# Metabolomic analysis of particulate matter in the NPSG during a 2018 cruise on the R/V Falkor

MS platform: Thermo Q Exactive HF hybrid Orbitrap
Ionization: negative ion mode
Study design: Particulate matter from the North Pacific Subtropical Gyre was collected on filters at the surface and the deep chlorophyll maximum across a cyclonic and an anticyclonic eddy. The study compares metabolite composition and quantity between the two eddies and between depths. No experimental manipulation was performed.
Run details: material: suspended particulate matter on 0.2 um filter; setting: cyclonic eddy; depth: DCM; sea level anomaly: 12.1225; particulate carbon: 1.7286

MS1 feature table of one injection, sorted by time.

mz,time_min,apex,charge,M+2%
204.970,21.27,3.6e5,-,-
310.935,21.27,3.0e5,-,-
75.008,21.27,2.3e5,-,-
752.081,21.27,1.8e5,-,-
727.782,21.28,4.6e5,-,-
644.300,21.28,3.4e5,-,-
760.081,21.30,3.4e5,-,-
314.918,21.30,2.7e5,-,-
273.954,21.30,2.5e5,-,-
351.874,21.30,2.4e5,-,-
93.033,21.30,2.2e5,-,-
118.040,21.31,6.7e5,-,-
163.062,21.31,6.3e5,-,-
133.051,21.31,5.0e5,-,-
825.396,21.31,3.5e5,-,-
177.078,21.31,3.4e5,-,-
410.369,21.31,3.4e5,-,-
160.051,21.31,3.4e5,-,-
315.902,21.31,3.4e5,-,-
335.398,21.31,3.3e5,-,-
137.035,21.31,2.8e5,-,-
146.071,21.31,2.7e5,-,-
185.971,21.31,2.6e5,-,-
164.046,21.31,2.4e5,-,-
261.918,21.31,2.2e5,-,-
187.955,21.31,2.2e5,-,-
144.056,21.31,1.8e5,-,-
107.043,21.32,6.6e5,-,-
111.055,21.32,5.9e5,-,-
719.430,21.32,5.7e5,-,-
790.075,21.32,5.3e5,-,-
821.722,21.32,4.6e5,-,-
768.083,21.32,4.5e5,-,-
788.088,21.32,4.3e5,-,-
147.067,21.32,3.9e5,-,-
885.695,21.32,3.9e5,-,-
121.040,21.32,3.5e5,-,-
356.399,21.32,3.1e5,-,-
111.019,21.32,2.7e5,-,-
327.905,21.32,2.6e5,-,-
394.851,21.32,1.7e5,-,-
855.725,21.34,5.6e5,-,-
595.786,21.34,3.4e5,-,-
653.794,21.34,3.1e5,-,-
833.215,21.34,2.5e5,-,-
157.051,21.35,5.4e5,-,-
641.782,21.35,4.7e5,-,-
800.730,21.35,3.9e5,-,-
243.919,21.35,3.2e5,-,-
95.985,21.35,2.6e5,-,-
166.062,21.35,2.0e5,-,-
561.321,21.35,1.8e5,-,-
398.810,21.35,1.4e5,-,-
715.756,21.37,6.3e5,-,-
747.248,21.37,5.3e5,-,-
830.732,21.37,4.1e5,-,-
750.264,21.37,3.6e5,2,-
390.372,21.37,3.2e5,-,-
773.409,21.37,3.0e5,-,-
185.976,21.37,2.4e5,-,-
621.286,21.38,5.8e5,-,-
485.855,21.38,4.3e5,-,-
602.806,21.38,4.0e5,-,-
286.923,21.38,3.6e5,-,-
747.789,21.38,3.6e5,-,-
626.129,21.38,3.6e5,-,-
115.075,21.38,3.1e5,-,-
569.315,21.38,2.6e5,-,-
73.028,21.38,1.9e5,-,-
588.300,21.40,3.5e5,-,-
273.925,21.40,2.7e5,-,-
458.858,21.40,2.2e5,-,-
255.233,21.40,1.9e5,-,-
150.066,21.41,6.5e5,-,-
131.035,21.41,6.0e5,-,-
121.051,21.41,5.9e5,-,-
171.067,21.41,4.6e5,-,-
352.868,21.41,4.1e5,-,-
189.078,21.41,4.0e5,-,-
841.705,21.41,3.3e5,-,-
838.726,21.41,3.3e5,-,-
811.764,21.41,3.2e5,-,-
349.884,21.41,3.2e5,-,-
747.422,21.41,2.1e5,-,-
705.769,21.41,1.8e5,-,-
112.985,21.41,1.7e5,-,-
76.987,21.41,1.5e5,-,-
747.747,21.43,5.1e5,-,-
90.009,21.43,3.6e5,-,-
484.833,21.43,2.4e5,-,-
443.355,21.43,2.2e5,-,-
61.002,21.44,6.8e5,-,-
458.833,21.44,3.5e5,-,-
262.908,21.44,3.0e5,-,-
337.390,21.44,2.4e5,-,-
237.932,21.44,2.4e5,-,-
719.097,21.46,6.8e5,-,-
450.842,21.46,6.6e5,-,-
807.715,21.46,4.1e5,-,-
576.801,21.46,3.8e5,-,-
670.762,21.46,3.6e5,-,-
787.720,21.46,3.1e5,-,-
524.806,21.46,2.4e5,-,-
773.249,21.46,2.2e5,-,-
326.852,21.46,1.9e5,-,-
146.035,21.46,1.7e5,-,-
376.372,21.47,5.8e5,-,-
356.375,21.47,5.7e5,-,-
283.906,21.47,5.6e5,-,-
727.251,21.47,5.6e5,2,-
668.764,21.47,5.6e5,-,-
843.384,21.47,5.5e5,-,-
418.841,21.47,5.5e5,-,-
694.266,21.47,5.3e5,2,-
363.860,21.47,5.1e5,-,-
865.373,21.47,4.4e5,-,-
227.336,21.47,4.1e5,-,-
288.896,21.47,3.9e5,-,-
81.990,21.47,3.4e5,-,-
800.230,21.47,2.3e5,-,-
357.886,21.47,2.1e5,-,-
842.702,21.47,1.9e5,-,-
681.754,21.49,6.8e5,-,-
60.870,21.49,6.7e5,-,-
182.931,21.49,6.6e5,-,-
768.739,21.49,5.9e5,-,-
648.766,21.49,5.4e5,-,-
246.904,21.49,5.2e5,-,-
641.283,21.49,4.7e5,-,-
342.883,21.49,4.5e5,-,-
833.719,21.49,4.3e5,-,-
514.820,21.49,4.1e5,-,-
845.727,21.49,3.9e5,-,-
206.911,21.49,3.6e5,-,-
516.832,21.49,3.5e5,-,-
343.897,21.49,3.5e5,-,-
564.798,21.49,3.2e5,-,-
724.423,21.49,2.7e5,-,-
157.123,21.49,2.1e5,-,-
394.850,21.49,1.7e5,-,-
674.269,21.50,6.1e5,-,-
124.051,21.50,4.7e5,-,-
159.067,21.50,4.4e5,-,-
568.304,21.50,4.2e5,-,-
432.816,21.50,2.9e5,-,-
127.050,21.50,2.3e5,-,-
72.968,21.50,2.1e5,-,-
156.942,21.50,1.9e5,-,-
116.024,21.50,1.9e5,-,-
190.073,21.50,1.8e5,-,-
149.046,21.52,4.5e5,-,-
138.066,21.52,4.4e5,-,-
140.046,21.52,3.3e5,-,-
164.046,21.52,2.6e5,-,-
98.035,21.52,2.1e5,-,-
